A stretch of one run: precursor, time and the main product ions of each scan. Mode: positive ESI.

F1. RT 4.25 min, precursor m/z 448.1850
448.183 | 999 / 367.236 | 510 / 293.020 | 322 / 371.256 | 322 / 427.052 | 303 / 217.148 | 243 / 419.262 | 241 / 446.325 | 231
357.900 | 222 / 393.826 | 216 / 191.094 | 207 / 205.120 | 205 / 360.226 | 203 / 409.280 | 203 / 250.170 | 199 / 170.010 | 195
343.225 | 195 / 103.074 | 190 / 152.984 | 190 / 148.108 | 188 / 375.040 | 186 / 342.176 | 182 / 392.283 | 176 / 428.979 | 176
268.219 | 174 / 205.023 | 171 / 347.095 | 171 / 147.099 | 161

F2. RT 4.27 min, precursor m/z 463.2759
463.270 | 999 / 177.111 | 447 / 350.873 | 317 / 269.919 | 287 / 383.857 | 277 / 447.340 | 270 / 212.961 | 268 / 397.853 | 268
322.195 | 263 / 456.696 | 245 / 203.182 | 233 / 427.255 | 233 / 295.182 | 226 / 147.045 | 223 / 327.845 | 214 / 367.392 | 207
117.099 | 205 / 359.150 | 197 / 379.939 | 195 / 402.270 | 195 / 210.141 | 186 / 379.105 | 186 / 300.928 | 179 / 428.855 | 179
446.862 | 179 / 387.122 | 174 / 392.826 | 169 / 181.121 | 167

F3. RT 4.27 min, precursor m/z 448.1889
448.185 | 999 / 117.089 | 496 / 351.014 | 396 / 389.863 | 344 / 337.878 | 340 / 428.999 | 321 / 148.113 | 311 / 281.076 | 311
248.934 | 302 / 319.036 | 302 / 148.001 | 289 / 223.099 | 282 / 203.057 | 272 / 161.119 | 266 / 307.988 | 263 / 350.379 | 263
401.094 | 260 / 385.679 | 256 / 272.031 | 250 / 312.179 | 243 / 375.817 | 243 / 376.128 | 240 / 441.398 | 224 / 103.087 | 217
386.036 | 217 / 392.834 | 211 / 275.095 | 201 / 432.905 | 195

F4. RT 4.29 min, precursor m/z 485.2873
485.281 | 999 / 133.087 | 874 / 89.059 | 710 / 117.090 | 285 / 155.098 | 240 / 134.095 | 238 / 147.101 | 235 / 482.282 | 229
177.114 | 213 / 195.115 | 182 / 246.147 | 182 / 262.128 | 182 / 466.863 | 176 / 440.328 | 162 / 276.170 | 159 / 367.032 | 146
482.795 | 142 / 222.154 | 141 / 127.072 | 140 / 315.179 | 140 / 124.077 | 139 / 283.172 | 136 / 103.077 | 121 / 464.833 | 118
180.104 | 117 / 428.263 | 117 / 384.214 | 116 / 410.053 | 115

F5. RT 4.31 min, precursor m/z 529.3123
529.307 | 999 / 526.300 | 129 / 103.075 | 127 / 526.820 | 127 / 133.088 | 95 / 147.100 | 94 / 177.110 | 85 / 527.327 | 78
498.490 | 75 / 196.087 | 57 / 329.173 | 54 / 523.697 | 54 / 136.082 | 53 / 301.896 | 51 / 437.881 | 49 / 192.132 | 48
321.119 | 47 / 527.374 | 46 / 407.220 | 46 / 442.256 | 44 / 340.174 | 43 / 117.092 | 43 / 89.063 | 42 / 240.107 | 40
221.138 | 40 / 262.127 | 40 / 507.538 | 40 / 195.111 | 40

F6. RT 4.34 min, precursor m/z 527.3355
103.075 | 999 / 177.112 | 541 / 89.060 | 479 / 133.086 | 360 / 117.091 | 351 / 189.104 | 276 / 234.073 | 265 / 429.718 | 257
369.977 | 255 / 477.461 | 255 / 306.998 | 242 / 233.068 | 240 / 263.915 | 240 / 331.161 | 237 / 506.936 | 227 / 231.134 | 225
305.156 | 222 / 167.023 | 214 / 509.855 | 214 / 507.493 | 212 / 345.130 | 208 / 283.182 | 205 / 352.964 | 203 / 221.133 | 199
205.142 | 195 / 464.926 | 193 / 355.852 | 186 / 167.070 | 184

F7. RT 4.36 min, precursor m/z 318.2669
318.266 | 999 / 134.079 | 580 / 237.884 | 143 / 199.171 | 142 / 306.907 | 137 / 274.240 | 128 / 280.963 | 125 / 245.856 | 122
88.044 | 117 / 205.923 | 117 / 302.906 | 112 / 212.926 | 106 / 275.199 | 106 / 299.058 | 101 / 194.909 | 94 / 83.085 | 92
257.232 | 91 / 293.153 | 63 / 307.901 | 60

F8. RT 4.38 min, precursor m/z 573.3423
103.075 | 999 / 177.114 | 992 / 297.197 | 666 / 147.104 | 572 / 253.161 | 572 / 552.476 | 565 / 173.103 | 515 / 514.449 | 434
346.395 | 430 / 117.089 | 390 / 551.736 | 387 / 201.024 | 377 / 270.982 | 377 / 137.066 | 363 / 236.154 | 356 / 125.094 | 350
395.156 | 346 / 445.099 | 336 / 113.058 | 333 / 321.124 | 323 / 361.865 | 323 / 196.084 | 320 / 321.843 | 313 / 493.264 | 313
570.554 | 309 / 496.863 | 306 / 570.860 | 306 / 191.127 | 303

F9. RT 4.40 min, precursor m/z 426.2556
103.075 | 999 / 177.114 | 457 / 133.083 | 441 / 117.091 | 323 / 89.062 | 319 / 141.020 | 317 / 187.117 | 284 / 243.906 | 266
363.183 | 266 / 161.117 | 261 / 129.070 | 235 / 423.746 | 235 / 305.840 | 229 / 329.198 | 208 / 274.862 | 202 / 318.861 | 202
147.102 | 194 / 253.126 | 190 / 379.270 | 184 / 392.304 | 182 / 235.162 | 178 / 403.236 | 165 / 374.236 | 161 / 241.142 | 157
367.240 | 157 / 423.782 | 157 / 131.069 | 153 / 424.223 | 143

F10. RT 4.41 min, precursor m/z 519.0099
507.494 | 999 / 498.496 | 434 / 339.981 | 399 / 329.889 | 319 / 133.086 | 233 / 319.021 | 231 / 285.122 | 220 / 89.061 | 216
508.036 | 209 / 118.100 | 207 / 293.175 | 207 / 215.126 | 201 / 104.077 | 199 / 279.086 | 190 / 409.023 | 186 / 285.026 | 183
331.222 | 183 / 516.497 | 179 / 177.113 | 177 / 293.941 | 175 / 454.299 | 168 / 514.524 | 162 / 508.003 | 158 / 478.256 | 155
259.136 | 149 / 435.282 | 149 / 471.344 | 147 / 134.107 | 140

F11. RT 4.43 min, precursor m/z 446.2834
103.075 | 999 / 117.091 | 580 / 147.102 | 538 / 133.086 | 405 / 209.137 | 265 / 89.061 | 195 / 365.198 | 187 / 180.105 | 183
149.953 | 154 / 343.303 | 146 / 433.202 | 142 / 219.131 | 140 / 241.121 | 139 / 399.822 | 139 / 339.822 | 136 / 148.104 | 133
329.198 | 133 / 246.145 | 131 / 256.265 | 131 / 224.129 | 128 / 146.094 | 127 / 440.186 | 124 / 289.159 | 123 / 143.104 | 122
379.014 | 122 / 140.095 | 121 / 177.115 | 121 / 210.154 | 117

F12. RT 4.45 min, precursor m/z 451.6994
440.689 | 999 / 431.190 | 760 / 440.184 | 692 / 133.088 | 610 / 214.984 | 466 / 367.021 | 387 / 448.766 | 387 / 161.114 | 380
317.206 | 338 / 361.773 | 283 / 146.101 | 263 / 293.035 | 252 / 251.011 | 243 / 245.155 | 232 / 436.319 | 228 / 232.999 | 219
343.225 | 219 / 238.995 | 214 / 293.218 | 212 / 441.202 | 212 / 399.164 | 208 / 340.242 | 206 / 383.858 | 206 / 431.683 | 203
104.081 | 201 / 242.980 | 188 / 380.999 | 188 / 420.237 | 188

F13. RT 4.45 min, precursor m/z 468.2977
103.076 | 999 / 133.088 | 445 / 117.091 | 346 / 147.103 | 296 / 221.141 | 236 / 161.127 | 223 / 177.113 | 169 / 466.261 | 142
337.224 | 111 / 465.264 | 99 / 318.919 | 95 / 393.822 | 94 / 447.347 | 94 / 89.061 | 93 / 127.074 | 93 / 255.874 | 91
363.202 | 88 / 131.110 | 87 / 338.222 | 87 / 239.150 | 86 / 124.087 | 86 / 246.154 | 84 / 280.702 | 84 / 276.172 | 82
271.152 | 80 / 415.251 | 80 / 433.233 | 79 / 451.460 | 79

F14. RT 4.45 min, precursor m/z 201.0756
201.073 | 999 / 191.042 | 143 / 146.960 | 80 / 183.018 | 67

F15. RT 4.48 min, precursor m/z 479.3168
103.075 | 999 / 221.136 | 426 / 89.059 | 334 / 131.107 | 334 / 175.141 | 319 / 350.878 | 301 / 177.113 | 263 / 383.015 | 250
401.343 | 245 / 270.125 | 234 / 355.228 | 225 / 477.282 | 225 / 201.071 | 223 / 437.847 | 223 / 191.125 | 219 / 117.092 | 216
393.201 | 216 / 442.895 | 216 / 435.859 | 212 / 168.104 | 205 / 213.112 | 205 / 451.248 | 205 / 104.079 | 203 / 184.069 | 201
175.096 | 198 / 463.248 | 192 / 444.969 | 187 / 132.071 | 185

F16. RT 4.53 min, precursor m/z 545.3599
117.091 | 999 / 103.076 | 763 / 147.101 | 696 / 161.120 | 411 / 221.140 | 411 / 177.114 | 402 / 89.060 | 401 / 543.326 | 267
224.134 | 230 / 208.114 | 206 / 133.086 | 205 / 283.181 | 190 / 473.100 | 190 / 131.071 | 168 / 205.140 | 168 / 309.061 | 168
159.105 | 166 / 105.127 | 165 / 320.882 | 164 / 541.945 | 164 / 399.261 | 162 / 268.158 | 155 / 357.901 | 153 / 420.082 | 153
368.880 | 152 / 333.199 | 149 / 405.202 | 149 / 421.237 | 149

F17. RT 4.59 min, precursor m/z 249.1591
249.157 | 999 / 230.935 | 400 / 172.101 | 251 / 155.926 | 189 / 188.113 | 187 / 154.015 | 153 / 190.103 | 153 / 114.104 | 120
212.979 | 109 / 204.013 | 91 / 229.990 | 80

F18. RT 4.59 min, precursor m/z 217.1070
217.106 | 999 / 156.108 | 42 / 174.958 | 41

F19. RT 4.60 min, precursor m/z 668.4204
665.933 | 999 / 666.421 | 685 / 147.101 | 627 / 665.890 | 574 / 103.075 | 420 / 161.115 | 345 / 177.113 | 313 / 117.091 | 309
666.907 | 236 / 191.072 | 231 / 191.128 | 224 / 588.326 | 205 / 85.067 | 195 / 302.880 | 195 / 217.127 | 191 / 147.129 | 188
376.245 | 181 / 205.143 | 178 / 565.013 | 176 / 284.189 | 174 / 169.084 | 171 / 311.212 | 166 / 478.188 | 159 / 162.145 | 157
464.541 | 157 / 135.094 | 155 / 223.155 | 155 / 565.291 | 155

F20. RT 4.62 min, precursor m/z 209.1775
190.105 | 999 / 205.190 | 629 / 98.096 | 556 / 190.975 | 541 / 144.107 | 502

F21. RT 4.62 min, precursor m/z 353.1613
353.156 | 999 / 117.094 | 110 / 234.896 | 105 / 112.056 | 87 / 181.140 | 87 / 104.078 | 79 / 283.181 | 78 / 131.102 | 76
197.970 | 75 / 308.831 | 73 / 350.899 | 69 / 351.256 | 60 / 348.904 | 38

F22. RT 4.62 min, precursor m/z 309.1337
309.132 | 999 / 288.138 | 267 / 143.099 | 182 / 281.914 | 166 / 307.187 | 149 / 292.938 | 146 / 266.906 | 135 / 286.900 | 127
239.125 | 107 / 221.073 | 103 / 307.261 | 98 / 291.171 | 50 / 140.911 | 35

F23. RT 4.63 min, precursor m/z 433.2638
433.261 | 999 / 103.073 | 289 / 147.100 | 155 / 399.860 | 142 / 89.069 | 131 / 181.100 | 123 / 290.153 | 120 / 417.163 | 111
431.262 | 101 / 334.871 | 100 / 407.336 | 96 / 103.112 | 94 / 216.141 | 92 / 249.142 | 90 / 260.169 | 89 / 431.234 | 88
136.084 | 87 / 359.204 | 85 / 161.119 | 81 / 322.885 | 81 / 275.138 | 80 / 422.236 | 80 / 213.112 | 77 / 368.871 | 77
178.913 | 76

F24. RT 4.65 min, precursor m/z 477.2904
477.284 | 999 / 103.076 | 327 / 117.092 | 124 / 474.784 | 116 / 475.281 | 85 / 133.092 | 78 / 177.116 | 73 / 147.100 | 72
238.150 | 71 / 231.139 | 68 / 101.061 | 64 / 474.274 | 64 / 202.122 | 59 / 89.062 | 54 / 343.210 | 51 / 275.169 | 47
475.336 | 44 / 246.142 | 44 / 84.056 | 44 / 221.139 | 42 / 243.123 | 42 / 118.094 | 42 / 209.124 | 42 / 161.129 | 41
191.130 | 41 / 188.120 | 40 / 447.253 | 37 / 192.130 | 35

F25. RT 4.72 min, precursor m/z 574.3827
117.090 | 999 / 103.077 | 876 / 177.112 | 414 / 191.133 | 343 / 147.104 | 336 / 173.097 | 276 / 572.855 | 247 / 133.085 | 190
161.122 | 188 / 223.156 | 163 / 271.153 | 147 / 175.132 | 144 / 253.109 | 139 / 297.198 | 138 / 263.871 | 132 / 341.223 | 131
129.093 | 127 / 538.990 | 127 / 219.157 | 120 / 301.205 | 119 / 467.842 | 119 / 460.794 | 114 / 215.148 | 111 / 564.370 | 111
238.155 | 109 / 135.100 | 107 / 470.303 | 105 / 486.905 | 105

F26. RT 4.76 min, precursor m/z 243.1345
193.943 | 999 / 205.112 | 482 / 241.136 | 447 / 240.031 | 437 / 214.993 | 432 / 185.041 | 398 / 183.061 | 383 / 109.017 | 293
187.052 | 239 / 232.221 | 139 / 223.036 | 134 / 168.174 | 119 / 234.152 | 119 / 234.122 | 85

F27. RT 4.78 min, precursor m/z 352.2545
352.252 | 999 / 239.869 | 118 / 284.873 | 104 / 301.911 | 90 / 130.063 | 87 / 350.735 | 82 / 296.846 | 80 / 191.101 | 78
322.883 | 71 / 332.896 | 69 / 145.048 | 66 / 299.203 | 66 / 329.890 | 66 / 245.144 | 64 / 312.884 | 62 / 313.094 | 61
330.899 | 61 / 227.060 | 57 / 311.091 | 57 / 337.209 | 54 / 295.232 | 53 / 133.080 | 52 / 350.183 | 52 / 272.927 | 49
315.155 | 46 / 184.062 | 43 / 116.002 | 36 / 151.008 | 30

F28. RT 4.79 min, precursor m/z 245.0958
245.099 | 999 / 203.998 | 188 / 212.234 | 182 / 215.060 | 173 / 176.173 | 171 / 209.070 | 167 / 190.912 | 156 / 175.955 | 148
176.015 | 68

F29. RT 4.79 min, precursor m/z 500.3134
133.085 | 999 / 147.102 | 864 / 89.061 | 676 / 103.075 | 616 / 117.092 | 476 / 161.114 | 371 / 491.231 | 369 / 438.862 | 357
250.177 | 349 / 221.141 | 346 / 104.078 | 335 / 480.494 | 324 / 382.845 | 321 / 195.110 | 315 / 134.089 | 307 / 439.245 | 284
327.198 | 265 / 177.111 | 262 / 350.192 | 256 / 227.041 | 248 / 255.133 | 248 / 205.002 | 245 / 322.860 | 245 / 260.149 | 242
378.160 | 242 / 392.465 | 242 / 175.984 | 234 / 219.156 | 225

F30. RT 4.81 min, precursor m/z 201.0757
201.074 | 999 / 190.462 | 210 / 159.545 | 115 / 194.993 | 44

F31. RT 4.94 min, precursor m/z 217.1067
217.108 | 999 / 171.120 | 139 / 197.009 | 113 / 153.990 | 64 / 205.885 | 50

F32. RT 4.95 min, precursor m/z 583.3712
103.076 | 999 / 581.322 | 682 / 285.116 | 603 / 117.088 | 536 / 89.060 | 481 / 360.821 | 417 / 580.006 | 411 / 147.102 | 405
449.355 | 396 / 345.835 | 393 / 581.019 | 384 / 328.205 | 372 / 101.058 | 369 / 184.121 | 369 / 316.715 | 344 / 581.380 | 344
135.106 | 341 / 193.125 | 323 / 151.086 | 320 / 263.176 | 317 / 580.353 | 317 / 377.213 | 308 / 517.228 | 308 / 430.766 | 299
310.164 | 295 / 581.141 | 295 / 175.133 | 292 / 215.016 | 292

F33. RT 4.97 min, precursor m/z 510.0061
507.502 | 999 / 133.088 | 841 / 498.490 | 538 / 429.353 | 410 / 508.324 | 378 / 508.015 | 375 / 490.308 | 345 / 425.358 | 339
339.822 | 327 / 460.484 | 327 / 123.080 | 324 / 498.656 | 324 / 498.992 | 312 / 199.103 | 297 / 230.919 | 297 / 368.181 | 294
453.846 | 291 / 177.145 | 285 / 402.851 | 285 / 464.323 | 277 / 175.134 | 259 / 488.812 | 259 / 377.204 | 256 / 506.867 | 253
433.939 | 247 / 369.886 | 241 / 229.922 | 238 / 486.264 | 235

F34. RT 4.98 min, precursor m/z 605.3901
103.074 | 999 / 536.982 | 803 / 208.099 | 743 / 603.320 | 620 / 583.832 | 543 / 496.338 | 524 / 547.101 | 524 / 246.144 | 497
315.726 | 488 / 253.170 | 479 / 392.193 | 479 / 365.292 | 456 / 371.247 | 438 / 591.765 | 433 / 133.082 | 429 / 147.099 | 424
503.266 | 420 / 536.632 | 415 / 305.832 | 410 / 515.938 | 401 / 374.798 | 392 / 453.322 | 392 / 538.807 | 392 / 257.130 | 383
384.873 | 383 / 583.526 | 374 / 87.053 | 356 / 522.062 | 356

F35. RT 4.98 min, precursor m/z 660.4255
133.096 | 999 / 355.963 | 972 / 468.806 | 911 / 421.321 | 810 / 657.925 | 776 / 404.797 | 770 / 119.095 | 763 / 251.093 | 736
256.005 | 702 / 589.118 | 695 / 217.114 | 628 / 248.867 | 614 / 658.909 | 608 / 519.285 | 601 / 158.125 | 594 / 415.811 | 587
374.811 | 574 / 450.828 | 574 / 612.747 | 574 / 319.187 | 567 / 283.852 | 547 / 434.158 | 526 / 399.839 | 520 / 117.091 | 500
657.717 | 500 / 420.970 | 493 / 431.260 | 493 / 327.126 | 479

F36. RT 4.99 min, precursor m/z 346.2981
134.079 | 999 / 88.078 | 461 / 335.875 | 286 / 241.935 | 281 / 213.878 | 271 / 268.915 | 253 / 260.909 | 223 / 330.388 | 218
316.860 | 213 / 229.076 | 210 / 285.208 | 205 / 327.218 | 182 / 285.260 | 172 / 286.982 | 154 / 339.260 | 152 / 116.069 | 134
189.108 | 126 / 284.259 | 116 / 285.804 | 99

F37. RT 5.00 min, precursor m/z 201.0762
201.075 | 999 / 176.983 | 143 / 129.998 | 116 / 168.139 | 114 / 168.919 | 87 / 116.972 | 67

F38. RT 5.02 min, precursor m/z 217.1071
217.105 | 999 / 157.085 | 148 / 205.089 | 18

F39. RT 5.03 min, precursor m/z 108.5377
90.526 | 999 / 99.531 | 516 / 98.513 | 431 / 77.999 | 266 / 96.005 | 229

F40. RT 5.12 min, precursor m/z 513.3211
513.316 | 999 / 103.075 | 154 / 511.299 | 117 / 117.091 | 103 / 177.112 | 101 / 510.828 | 99 / 510.300 | 97 / 147.103 | 91
511.349 | 74 / 216.137 | 67 / 89.058 | 65 / 133.086 | 62 / 447.270 | 41 / 249.167 | 37 / 508.000 | 35 / 429.871 | 32
238.148 | 32 / 309.195 | 31 / 303.183 | 31 / 416.277 | 31 / 334.681 | 30 / 427.879 | 30 / 166.093 | 29 / 251.884 | 28
148.106 | 28 / 180.105 | 27 / 253.161 | 27

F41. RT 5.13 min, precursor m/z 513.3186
513.313 | 999 / 117.092 | 196 / 161.120 | 158 / 133.089 | 145 / 103.078 | 127 / 511.318 | 110 / 235.157 | 84 / 405.251 | 78
204.102 | 72 / 131.105 | 68 / 209.129 | 63 / 147.104 | 62 / 474.841 | 62 / 507.502 | 61 / 238.151 | 61 / 153.000 | 54
280.065 | 52 / 321.934 | 52 / 132.066 | 52 / 304.685 | 52 / 511.818 | 49 / 465.040 | 47 / 205.152 | 46 / 510.800 | 46
263.126 | 45 / 375.200 | 45 / 492.823 | 45 / 89.060 | 44

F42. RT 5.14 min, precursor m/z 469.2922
469.289 | 999 / 467.283 | 176 / 103.076 | 162 / 117.091 | 141 / 209.126 | 126 / 194.122 | 81 / 191.127 | 80 / 466.780 | 78
233.124 | 76 / 283.162 | 72 / 431.272 | 72 / 272.881 | 71 / 151.083 | 71 / 269.923 | 71 / 383.151 | 71 / 172.105 | 67
459.326 | 65 / 263.061 | 61 / 325.208 | 61 / 414.759 | 56 / 175.134 | 54 / 205.145 | 53 / 310.223 | 53 / 266.962 | 52
173.997 | 52 / 350.881 | 52 / 463.379 | 52 / 418.962 | 51

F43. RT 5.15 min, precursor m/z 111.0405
79.016 | 999 / 100.035 | 645 / 99.015 | 452 / 87.002 | 359 / 92.940 | 337 / 91.113 | 158

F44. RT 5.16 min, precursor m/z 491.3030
491.301 | 999 / 131.106 | 248 / 489.302 | 214 / 489.025 | 151 / 133.084 | 150 / 161.119 | 140 / 103.075 | 138 / 199.090 | 121
489.797 | 120 / 444.839 | 110 / 148.120 | 102 / 147.102 | 101 / 189.046 | 99 / 369.829 | 98 / 429.715 | 94 / 205.139 | 90
188.086 | 86 / 458.047 | 84 / 277.097 | 81 / 398.452 | 80 / 462.359 | 80 / 264.160 | 78 / 111.083 | 77 / 217.109 | 77
279.150 | 77 / 309.235 | 77 / 117.095 | 76 / 127.076 | 76

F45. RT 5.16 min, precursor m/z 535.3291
535.329 | 999 / 173.108 | 282 / 103.075 | 272 / 147.099 | 265 / 117.089 | 262 / 131.114 | 183 / 235.152 | 183 / 532.311 | 178
533.321 | 172 / 529.588 | 168 / 313.195 | 163 / 532.348 | 158 / 191.128 | 154 / 310.015 | 136 / 533.456 | 132 / 228.927 | 131
337.230 | 129 / 369.371 | 129 / 496.273 | 123 / 500.779 | 123 / 319.169 | 121 / 427.287 | 121 / 296.883 | 120 / 446.852 | 120
532.820 | 120 / 175.106 | 119 / 498.081 | 119 / 85.064 | 111

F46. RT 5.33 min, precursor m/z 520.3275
520.323 | 999 / 147.102 | 126 / 103.076 | 119 / 507.504 | 119 / 161.120 | 107 / 517.307 | 81 / 498.488 | 80 / 175.136 | 72
131.108 | 60 / 117.094 | 54 / 209.134 | 52 / 517.818 | 50 / 133.086 | 46 / 205.140 | 46 / 518.320 | 44 / 461.283 | 40
392.818 | 39 / 518.827 | 36 / 158.094 | 32 / 453.939 | 32 / 417.250 | 32 / 166.091 | 30 / 206.156 | 30 / 391.812 | 28
81.072 | 28

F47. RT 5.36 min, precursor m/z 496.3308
103.075 | 999 / 117.090 | 715 / 161.118 | 561 / 89.060 | 523 / 147.100 | 447 / 191.136 | 340 / 133.085 | 267 / 172.110 | 226
177.117 | 208 / 231.156 | 208 / 175.130 | 206 / 230.939 | 204 / 279.119 | 193 / 493.353 | 193 / 349.154 | 190 / 461.278 | 181
341.853 | 156 / 231.128 | 155 / 238.145 | 155 / 342.208 | 154 / 268.845 | 151 / 165.105 | 142 / 400.366 | 142 / 179.118 | 138
471.200 | 138 / 343.857 | 137 / 220.169 | 133 / 493.295 | 133

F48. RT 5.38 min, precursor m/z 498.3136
498.308 | 999 / 147.102 | 394 / 133.086 | 379 / 103.076 | 360 / 495.801 | 217 / 235.154 | 199 / 117.091 | 168 / 89.062 | 151
191.131 | 150 / 177.112 | 139 / 145.086 | 108 / 205.143 | 106 / 87.081 | 102 / 104.078 | 100 / 199.100 | 97 / 221.145 | 97
267.177 | 92 / 283.173 | 90 / 445.258 | 85 / 367.227 | 84 / 188.116 | 75 / 329.191 | 75 / 129.090 | 75 / 302.170 | 74
165.104 | 71 / 292.888 | 70 / 292.858 | 70 / 148.109 | 68

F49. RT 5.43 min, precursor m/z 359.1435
341.132 | 999 / 359.140 | 891 / 190.956 | 390 / 172.946 | 222 / 208.968 | 150 / 136.921 | 147 / 154.933 | 114 / 323.116 | 114
342.139 | 101 / 305.111 | 93 / 339.919 | 62 / 343.187 | 61 / 225.154 | 51 / 344.863 | 50 / 163.073 | 50 / 308.856 | 50
237.119 | 47 / 273.889 | 45 / 161.015 | 44 / 174.950 | 44 / 323.143 | 43 / 346.374 | 42 / 155.107 | 40

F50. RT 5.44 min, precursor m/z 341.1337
341.131 | 999 / 190.954 | 216 / 323.118 | 116 / 172.945 | 62 / 154.934 | 59 / 305.112 | 46 / 276.273 | 33 / 235.172 | 29
325.322 | 27 / 225.158 | 26 / 307.109 | 25 / 339.258 | 24 / 265.005 | 20 / 339.302 | 20 / 305.241 | 20 / 189.115 | 19
245.112 | 19 / 261.176 | 19 / 133.098 | 19 / 157.066 | 19 / 208.961 | 19 / 327.197 | 19 / 259.160 | 19 / 330.884 | 19
281.142 | 18 / 325.103 | 17 / 326.879 | 16 / 324.265 | 16

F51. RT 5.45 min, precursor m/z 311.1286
311.126 | 999 / 142.935 | 138 / 289.188 | 63 / 141.093 | 62 / 291.169 | 54 / 309.205 | 52 / 203.031 | 42 / 228.900 | 40
253.043 | 40 / 144.931 | 39

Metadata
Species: Homo sapiens
MS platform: maXis
Material: facial skin swab
Method: C18 reverse phase, ESI positive, maXis
Clinical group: healthy
Extract: ethanol-water 1:1
Study: Shiseido skin samples
MassIVE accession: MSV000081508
